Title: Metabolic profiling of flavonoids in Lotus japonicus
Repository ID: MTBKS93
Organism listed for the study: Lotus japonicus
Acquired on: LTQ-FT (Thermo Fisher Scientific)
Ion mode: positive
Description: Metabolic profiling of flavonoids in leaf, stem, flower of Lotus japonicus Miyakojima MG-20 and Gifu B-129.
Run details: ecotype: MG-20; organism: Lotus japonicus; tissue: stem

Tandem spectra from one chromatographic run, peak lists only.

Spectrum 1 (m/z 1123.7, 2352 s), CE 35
STRONG, > 50 %:
1065.6 1066.7
MEDIUM, 10–50 %:
1067.6 1105.7 1106.7
WEAK, ≤ 10 %:
994.5 995.5 1037.6 1038.7 1095.6 1107.6

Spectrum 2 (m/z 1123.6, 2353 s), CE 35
STRONG, > 50 %:
1065.7 1066.6
MEDIUM, 10–50 %:
1067.6 1105.7 1106.7
WEAK, ≤ 10 %:
994.6 995.6 1095.6 1107.8

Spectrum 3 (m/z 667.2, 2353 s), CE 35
STRONG, > 50 %:
635.2
MEDIUM, 10–50 %:
452.2 510.1 636.3
WEAK, ≤ 10 %:
496.1 617.2

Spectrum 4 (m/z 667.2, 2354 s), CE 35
STRONG, > 50 %:
635.2
MEDIUM, 10–50 %:
452.2 510.2 636.2
WEAK, ≤ 10 %:
453.2 496.0 511.1 617.2

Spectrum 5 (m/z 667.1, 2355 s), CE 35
STRONG, > 50 %:
635.2
MEDIUM, 10–50 %:
452.3 636.2
WEAK, ≤ 10 %:
453.2 496.0 510.2 617.1

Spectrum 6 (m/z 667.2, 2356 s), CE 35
STRONG, > 50 %:
635.2
MEDIUM, 10–50 %:
452.2 510.2 636.2
WEAK, ≤ 10 %:
453.3 496.0 617.2

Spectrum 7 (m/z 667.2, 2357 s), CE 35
STRONG, > 50 %:
635.2
MEDIUM, 10–50 %:
636.3
WEAK, ≤ 10 %:
452.2 495.9 510.2 511.2 617.3

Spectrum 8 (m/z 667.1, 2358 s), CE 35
STRONG, > 50 %:
635.2
MEDIUM, 10–50 %:
452.2 636.3
WEAK, ≤ 10 %:
453.2 496.0 510.1 617.2

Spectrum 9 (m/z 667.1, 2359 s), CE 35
STRONG, > 50 %:
635.2
MEDIUM, 10–50 %:
510.1 636.2
WEAK, ≤ 10 %:
452.2 453.3 496.0 617.2

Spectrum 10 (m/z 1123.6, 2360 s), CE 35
STRONG, > 50 %:
1065.6 1066.6
MEDIUM, 10–50 %:
1067.6 1105.7 1106.7
WEAK, ≤ 10 %:
994.6 995.6 1095.7 1107.8

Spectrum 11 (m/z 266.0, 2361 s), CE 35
STRONG, > 50 %:
249.1

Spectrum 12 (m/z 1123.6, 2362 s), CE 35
STRONG, > 50 %:
1065.7 1066.6
MEDIUM, 10–50 %:
1067.6 1105.7 1106.7
WEAK, ≤ 10 %:
994.6 995.6 1037.6 1095.7 1107.8

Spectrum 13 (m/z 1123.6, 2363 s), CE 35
STRONG, > 50 %:
1065.7 1066.6
MEDIUM, 10–50 %:
1067.7 1105.7 1106.7
WEAK, ≤ 10 %:
994.5 995.7 1038.6 1095.6 1096.7 1107.6

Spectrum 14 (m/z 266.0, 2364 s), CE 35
STRONG, > 50 %:
249.1

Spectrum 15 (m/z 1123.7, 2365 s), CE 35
STRONG, > 50 %:
1065.6 1066.6
MEDIUM, 10–50 %:
1067.7 1105.7 1106.7
WEAK, ≤ 10 %:
994.6 995.7 1037.6 1038.6 1095.7 1107.8

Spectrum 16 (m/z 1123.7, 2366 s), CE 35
STRONG, > 50 %:
1065.6 1066.6
MEDIUM, 10–50 %:
1067.7 1105.6 1106.7
WEAK, ≤ 10 %:
863.5 994.6 995.6 1037.7 1038.7 1095.6 1107.8

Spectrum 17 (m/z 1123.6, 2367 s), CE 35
STRONG, > 50 %:
1065.6 1066.7
MEDIUM, 10–50 %:
1067.6 1105.7 1106.7
WEAK, ≤ 10 %:
994.6 995.6 1037.7 1095.7 1107.8

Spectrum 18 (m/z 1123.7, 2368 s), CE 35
STRONG, > 50 %:
1065.6 1066.7
MEDIUM, 10–50 %:
1067.6 1105.7 1106.7
WEAK, ≤ 10 %:
994.5 995.6 1037.6 1095.5 1107.6

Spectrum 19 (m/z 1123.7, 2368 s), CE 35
STRONG, > 50 %:
1065.6 1066.6
MEDIUM, 10–50 %:
1067.7 1105.6 1106.6
WEAK, ≤ 10 %:
994.6 995.6 1037.6 1095.7 1107.7

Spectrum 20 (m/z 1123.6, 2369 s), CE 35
STRONG, > 50 %:
1065.7 1066.7
MEDIUM, 10–50 %:
1067.7 1105.7 1106.7
WEAK, ≤ 10 %:
863.4 994.5 995.5 1037.6 1095.6 1107.8

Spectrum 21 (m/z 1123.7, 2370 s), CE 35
STRONG, > 50 %:
1065.6 1066.6
MEDIUM, 10–50 %:
1067.6 1105.6 1106.7
WEAK, ≤ 10 %:
994.6 995.6 1037.7 1095.6 1107.7

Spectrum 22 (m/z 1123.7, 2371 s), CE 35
STRONG, > 50 %:
1065.6 1066.7
MEDIUM, 10–50 %:
1067.6 1105.6 1106.7
WEAK, ≤ 10 %:
994.6 995.7 1037.6 1107.8

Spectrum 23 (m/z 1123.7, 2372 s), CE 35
STRONG, > 50 %:
1065.6 1066.6
MEDIUM, 10–50 %:
1067.7 1105.6 1106.7
WEAK, ≤ 10 %:
863.4 994.5 995.6 1037.6 1095.6 1107.7

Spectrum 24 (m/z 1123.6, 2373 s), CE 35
STRONG, > 50 %:
1065.6 1066.6
MEDIUM, 10–50 %:
1067.6 1105.7 1106.7
WEAK, ≤ 10 %:
994.6 995.6 1037.7 1095.6 1107.8

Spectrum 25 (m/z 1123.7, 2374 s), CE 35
STRONG, > 50 %:
1065.6 1066.6
MEDIUM, 10–50 %:
1067.6 1105.6 1106.6
WEAK, ≤ 10 %:
994.6 995.7 1037.7 1095.6 1107.7

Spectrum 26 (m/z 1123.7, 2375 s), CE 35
STRONG, > 50 %:
1065.6 1066.6
MEDIUM, 10–50 %:
1067.6 1105.6 1106.7
WEAK, ≤ 10 %:
994.6 995.5 1037.7 1107.7

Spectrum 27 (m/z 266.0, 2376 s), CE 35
STRONG, > 50 %:
249.1

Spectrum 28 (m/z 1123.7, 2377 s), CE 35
STRONG, > 50 %:
1065.6 1066.6
MEDIUM, 10–50 %:
1067.6 1105.6 1106.6
WEAK, ≤ 10 %:
994.6 995.6 1037.6 1107.7

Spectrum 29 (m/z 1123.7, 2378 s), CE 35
STRONG, > 50 %:
1065.6 1066.6
MEDIUM, 10–50 %:
1067.7 1105.6 1106.7
WEAK, ≤ 10 %:
994.6 995.6 1037.6 1107.6

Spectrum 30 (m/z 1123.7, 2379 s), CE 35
STRONG, > 50 %:
1065.6 1066.6
MEDIUM, 10–50 %:
1067.6 1105.7 1106.7
WEAK, ≤ 10 %:
994.6 995.6 1037.6 1038.6 1107.8
